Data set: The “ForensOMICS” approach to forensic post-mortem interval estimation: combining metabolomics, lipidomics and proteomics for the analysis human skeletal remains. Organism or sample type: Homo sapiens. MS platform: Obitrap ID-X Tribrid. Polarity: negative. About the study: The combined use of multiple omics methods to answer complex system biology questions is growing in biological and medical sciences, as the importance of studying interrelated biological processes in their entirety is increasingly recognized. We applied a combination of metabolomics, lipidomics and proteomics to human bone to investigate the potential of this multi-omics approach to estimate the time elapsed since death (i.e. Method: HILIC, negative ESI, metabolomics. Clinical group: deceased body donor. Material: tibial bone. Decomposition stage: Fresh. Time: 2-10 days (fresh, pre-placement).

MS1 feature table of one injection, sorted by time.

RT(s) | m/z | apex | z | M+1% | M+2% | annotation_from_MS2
202 | 592.294 | 1.6e5 | 1 | 33 | - |
203 | 402.161 | 2.5e5 | 1 | 28 | 34 |
203 | 479.372 | 1.8e6 | 1 | 31 | 6 |
203 | 567.533 | 5.2e5 | 1 | 40 | 10 |
203 | 615.536 | 4.7e5 | 1 | 47 | 15 |
203 | 405.266 | 2.7e5 | 1 | 27 | - |
203 | 569.334 | 1.7e5 | 1 | 44 | - |
204 | 383.187 | 2.9e6 | 1 | 28 | 5 |
204 | 713.518 | 6.4e5 | 1 | 37 | 11 |
204 | 379.267 | 6.0e5 | - | - | - |
204 | 691.534 | 2.7e5 | 1 | 39 | 18 |
204 | 593.549 | 2.4e5 | 1 | 43 | - | C38H73O4-
204 | 545.313 | 2.0e5 | 1 | 26 | 10 |
204 | 381.193 | 1.6e5 | 1 | 22 | - |
204 | 641.552 | 2.3e5 | - | - | - | C42H73O4-
206 | 703.489 | 2.2e5 | 1 | 59 | 40 |
206 | 409.203 | 4.9e5 | 1 | 26 | 4 |
206 | 509.382 | 2.9e5 | 1 | 35 | 4 |
206 | 730.508 | 2.9e5 | 1 | 47 | 11 |
206 | 362.281 | 2.8e5 | 1 | 25 | 31 |
207 | 372.310 | 2.4e5 | 1 | 29 | - |
210 | 729.175 | 8.1e5 | 1 | 64 | 50 |
211 | 403.262 | 3.4e5 | 1 | 32 | - |
215 | 427.232 | 7.8e6 | 1 | 32 | 6 | C22H35O8-
215 | 417.203 | 1.5e6 | 1 | 26 | 36 |
215 | 381.227 | 4.9e5 | 1 | 25 | 7 |
215 | 495.219 | 2.8e5 | 1 | 36 | 7 |
215 | 763.461 | 1.7e5 | 1 | 66 | 27 |
217 | 913.579 | 2.1e5 | 1 | 63 | - |
221 | 978.590 | 1.8e5 | 1 | 65 | 24 |
221 | 961.600 | 6.1e5 | 1 | 65 | 25 |
221 | 951.571 | 2.7e5 | 1 | 59 | 48 |
221 | 915.593 | 1.8e5 | 1 | 56 | 22 |
231 | 505.330 | 2.6e5 | 1 | 32 | 9 |
234 | 566.245 | 2.3e5 | 1 | 33 | 56 |
235 | 469.258 | 3.3e5 | 1 | 25 | 62 |
243 | 423.309 | 1.6e5 | 1 | 27 | 49 |
244 | 459.325 | 6.2e5 | 1 | 35 | 6 |
254 | 803.193 | 4.6e5 | 1 | 74 | 57 |
255 | 1151.700 | 5.6e5 | 1 | 65 | 21 |
255 | 505.330 | 2.1e5 | - | - | - | C33H45O4-
264 | 507.367 | 1.7e5 | 1 | 31 | - |
266 | 459.325 | 5.6e5 | 1 | 30 | 7 |
279 | 505.330 | 9.8e5 | 1 | 38 | 8 |
279 | 522.320 | 2.4e5 | 1 | 38 | 9 |
279 | 619.307 | 3.5e5 | 1 | 48 | 14 |
294 | 461.361 | 3.3e5 | 1 | 33 | 6 |
295 | 505.330 | 1.6e5 | 1 | 38 | 10 |
311 | 877.211 | 3.6e5 | 1 | 88 | 70 |
316 | 505.330 | 2.9e5 | 1 | 35 | 7 | C33H45O4-
316 | 495.301 | 1.6e5 | 1 | 34 | 36 |
317 | 459.325 | 4.2e5 | 1 | 32 | 7 |
318 | 719.532 | 2.8e6 | 1 | 45 | 11 |
318 | 787.518 | 3.3e5 | 1 | 46 | 13 |
318 | 855.505 | 1.7e5 | 1 | 45 | 13 |
326 | 745.547 | 2.4e6 | 1 | 45 | 12 | SM 34:2;O2, C39H77N2O6P [M+HCOO]-
327 | 813.534 | 3.0e5 | 1 | 48 | 13 | C41H79N2NaO10P-
327 | 695.507 | 4.1e5 | 1 | 46 | - |
330 | 479.372 | 6.7e5 | 1 | 32 | 6 | C29H51O5-
331 | 446.374 | 2.5e5 | 1 | 29 | 7 |
336 | 679.512 | 3.0e5 | 1 | 47 | 13 |
342 | 721.547 | 2.7e5 | 1 | 41 | 13 | SM 32:0;O2, C37H77N2O6P [M+HCOO]-
346 | 552.461 | 1.7e5 | 1 | 41 | 9 |
347 | 572.429 | 5.7e6 | 1 | 39 | 9 |
353 | 801.534 | 3.0e5 | 1 | 45 | 12 |
353 | 733.547 | 2.1e6 | 1 | 47 | 11 |
354 | 643.440 | 3.3e5 | 1 | 38 | 9 |
354 | 885.546 | 2.1e5 | 1 | 49 | 17 |
364 | 763.558 | 1.0e6 | 1 | 48 | 12 |
366 | 1068.663 | 2.6e5 | 1 | 63 | 24 |
366 | 598.502 | 1.9e5 | 1 | 38 | 9 | C35H68NO6-
369 | 951.229 | 4.0e5 | 1 | 91 | 78 |
375 | 559.344 | 2.6e5 | - | - | - |
383 | 906.612 | 6.7e5 | 1 | 53 | 15 | C47H88NO15-
384 | 616.350 | 3.1e5 | 1 | 49 | - |
384 | 951.523 | 3.8e5 | - | - | - |
386 | 883.537 | 1.1e6 | - | - | - |
386 | 1173.756 | 7.1e5 | 1 | 92 | - |
386 | 799.526 | 4.2e5 | 1 | 43 | 14 |
386 | 764.552 | 2.3e5 | - | - | - |
387 | 747.563 | 5.3e7 | 1 | 45 | 12 |
387 | 815.550 | 4.6e6 | 1 | 47 | 13 |
387 | 687.538 | 8.7e5 | 1 | 44 | 11 |
387 | 737.535 | 7.6e5 | 1 | 44 | 37 |
387 | 877.519 | 3.1e5 | 1 | 49 | 16 |
387 | 805.521 | 2.7e5 | 1 | 50 | - |
388 | 884.540 | 5.1e5 | - | - | - |
390 | 1175.769 | 5.0e5 | 1 | 85 | 38 |
390 | 952.527 | 1.9e5 | 1 | 40 | - |
391 | 1019.511 | 1.7e5 | - | - | - |
392 | 659.511 | 3.6e5 | 1 | 41 | 10 |
394 | 773.578 | 1.2e6 | 1 | 51 | - | SM 36:2;O2, C41H81N2O6P [M+HCOO]-
395 | 841.565 | 2.1e5 | 1 | 47 | 14 | C43H83N2NaO10P-
396 | 577.445 | 6.6e5 | 1 | 37 | 9 |
397 | 623.450 | 3.2e5 | 1 | 48 | - |
403 | 802.557 | 3.2e5 | 1 | 48 | 14 |
405 | 571.466 | 1.4e6 | - | - | - |
405 | 668.454 | 9.2e5 | 1 | 52 | 16 |
406 | 554.476 | 4.6e6 | 1 | 38 | 8 | C33H64NO5-
406 | 544.448 | 2.2e6 | 1 | 39 | 34 |
406 | 622.464 | 3.7e5 | 1 | 33 | 6 |
406 | 761.578 | 2.3e5 | 1 | 51 | - | SM 35:1;O2, C40H81N2O6P [M+HCOO]-
407 | 593.487 | 1.6e5 | - | - | - |
409 | 744.561 | 5.8e5 | 1 | 48 | 13 | C41H78NO10-
410 | 749.578 | 8.3e6 | 1 | 46 | 11 |
410 | 817.565 | 1.3e6 | 1 | 44 | 12 | C41H83N2NaO10P-
410 | 885.552 | 5.1e5 | 1 | 46 | 14 |
410 | 953.539 | 2.6e5 | 1 | 51 | 17 |
410 | 739.549 | 2.0e5 | 1 | 54 | 45 |
412 | 580.492 | 5.9e6 | 1 | 40 | 8 | C35H66NO5-
412 | 572.461 | 8.0e5 | 1 | 38 | 7 |
413 | 570.463 | 2.6e6 | - | - | - |
413 | 597.482 | 1.5e6 | 1 | 35 | 9 |
413 | 694.469 | 8.4e5 | 1 | 54 | 15 |
413 | 648.479 | 4.2e5 | 1 | 42 | 9 | C36H67NNaO7-
413 | 619.503 | 2.0e5 | 1 | 50 | 14 |
413 | 593.440 | 3.1e5 | 1 | 41 | 10 |
414 | 559.344 | 2.6e5 | - | - | - |
417 | 639.445 | 2.6e5 | 1 | 53 | 10 |
417 | 1025.248 | 4.1e5 | 1 | 103 | 101 |
418 | 761.578 | 2.8e6 | 1 | 47 | 14 |
418 | 829.565 | 4.7e5 | 1 | 42 | 20 |
419 | 897.552 | 2.1e5 | 1 | 46 | 18 |
426 | 658.397 | 6.4e5 | - | - | - |
426 | 606.507 | 2.1e5 | 1 | 38 | 11 | C37H68NO5-
426 | 596.479 | 1.8e5 | - | - | - |
427 | 544.311 | 3.8e5 | 1 | 40 | 10 |
427 | 805.619 | 3.5e5 | 1 | 57 | 29 |
427 | 403.286 | 2.0e5 | 1 | 25 | - |
427 | 421.297 | 1.8e5 | 1 | 25 | - |
427 | 367.242 | 1.7e6 | 1 | 20 | 38 |
427 | 683.420 | 3.3e5 | 1 | 54 | 25 |
427 | 556.492 | 2.8e5 | 1 | 42 | 7 |
427 | 546.463 | 2.3e5 | 1 | 38 | 31 |
427 | 485.271 | 2.3e5 | 1 | 40 | - |
427 | 588.895 | 1.7e5 | - | - | - |
427 | 405.302 | 1.7e5 | 1 | 26 | - |
427 | 773.485 | 1.7e5 | - | - | - |
427 | 642.376 | 1.7e5 | - | - | - |
428 | 377.271 | 1.3e7 | 1 | 25 | 3 |
428 | 394.261 | 8.3e5 | 1 | 23 | 3 |
428 | 691.534 | 6.3e5 | 1 | 56 | 23 |
428 | 455.248 | 6.1e5 | 1 | 24 | 7 |
428 | 416.281 | 4.9e5 | 1 | 25 | - |
428 | 659.399 | 3.5e5 | 1 | 39 | - |
428 | 569.334 | 2.3e5 | 1 | 45 | - |
428 | 378.916 | 2.9e5 | 1 | 6 | - |
428 | 446.904 | 1.9e5 | 1 | 10 | - |
429 | 452.920 | 4.1e5 | - | - | - |
429 | 384.933 | 2.9e5 | 1 | 8 | - |
429 | 514.891 | 2.0e5 | 1 | 10 | - |
430 | 641.373 | 3.6e5 | - | - | - |
430 | 520.908 | 2.4e5 | 1 | 12 | - |
430 | 764.577 | 1.7e5 | - | - | - |
430 | 600.518 | 1.6e5 | 1 | 34 | - | C35H70NO6-
431 | 508.347 | 2.6e5 | - | - | - |
431 | 530.368 | 1.9e5 | 1 | 36 | - |
434 | 489.393 | 9.0e5 | 1 | 31 | 9 | C31H53O4-
436 | 568.492 | 3.7e6 | 1 | 37 | 8 | C34H66NO5-
436 | 558.463 | 1.7e6 | 1 | 37 | 33 |
436 | 585.482 | 9.4e5 | 1 | 39 | 8 |
436 | 682.469 | 5.6e5 | 1 | 57 | 17 |
436 | 636.479 | 2.5e5 | 1 | 37 | 11 | C35H67NNaO7-
438 | 598.503 | 1.4e6 | 1 | 38 | - | C35H68NO6-
438 | 607.455 | 8.2e5 | 1 | 39 | 8 |
438 | 615.492 | 3.0e5 | 1 | 38 | - |
438 | 712.480 | 1.7e5 | 1 | 54 | - |
438 | 588.474 | 7.7e5 | 1 | 37 | 31 |
439 | 763.594 | 2.5e5 | 1 | 44 | - | SM 35:0;O2, C40H83N2O6P [M+HCOO]-
442 | 594.507 | 1.8e5 | 1 | 34 | - |
443 | 559.344 | 2.7e5 | 1 | 43 | - |
443 | 563.429 | 2.2e5 | 1 | 38 | - |
444 | 778.557 | 1.7e6 | 1 | 47 | 14 |
444 | 846.544 | 2.9e5 | 1 | 45 | 15 |
447 | 775.594 | 1.2e7 | 1 | 47 | 13 | C42H84N2O8P-
447 | 843.580 | 1.9e6 | 1 | 47 | 13 | C43H85N2NaO10P-
447 | 911.568 | 6.9e5 | 1 | 49 | 12 |
447 | 730.436 | 5.3e5 | 1 | 52 | - |
447 | 765.567 | 3.3e5 | 1 | 50 | 39 |
447 | 715.569 | 1.9e5 | 1 | 52 | 17 |
447 | 1047.542 | 1.6e5 | 1 | 47 | 15 |
447 | 979.554 | 3.3e5 | 1 | 49 | 16 |
447 | 833.552 | 2.1e5 | 1 | 47 | 35 |
448 | 804.573 | 9.4e5 | 1 | 48 | 15 |
451 | 519.403 | 5.8e5 | 1 | 39 | 7 |
451 | 473.398 | 3.6e5 | 1 | 36 | 6 |
451 | 509.374 | 2.5e5 | 1 | 35 | 33 |
453 | 801.610 | 8.8e5 | 1 | 50 | 13 | SM 38:2;O2, C43H85N2O6P [M+HCOO]-
453 | 827.625 | 4.4e5 | 1 | 52 | 13 | SM 40:3;O2, C45H87N2O6P [M+HCOO]-
455 | 951.622 | 2.1e5 | 1 | 59 | 19 |
457 | 1100.267 | 3.8e5 | 1 | 97 | 67 |
457 | 1099.267 | 3.3e5 | - | - | - |
457 | 735.574 | 2.1e5 | 1 | 54 | 16 |
457 | 853.640 | 4.8e5 | 1 | 53 | 20 |
458 | 733.559 | 1.8e5 | 1 | 47 | - |
459 | 481.328 | 3.0e5 | - | - | - |
459 | 830.587 | 3.0e5 | 1 | 48 | 11 |
460 | 761.590 | 3.8e5 | 1 | 55 | - |
462 | 566.513 | 2.2e5 | 1 | 30 | - |
463 | 573.483 | 4.9e6 | - | - | - |
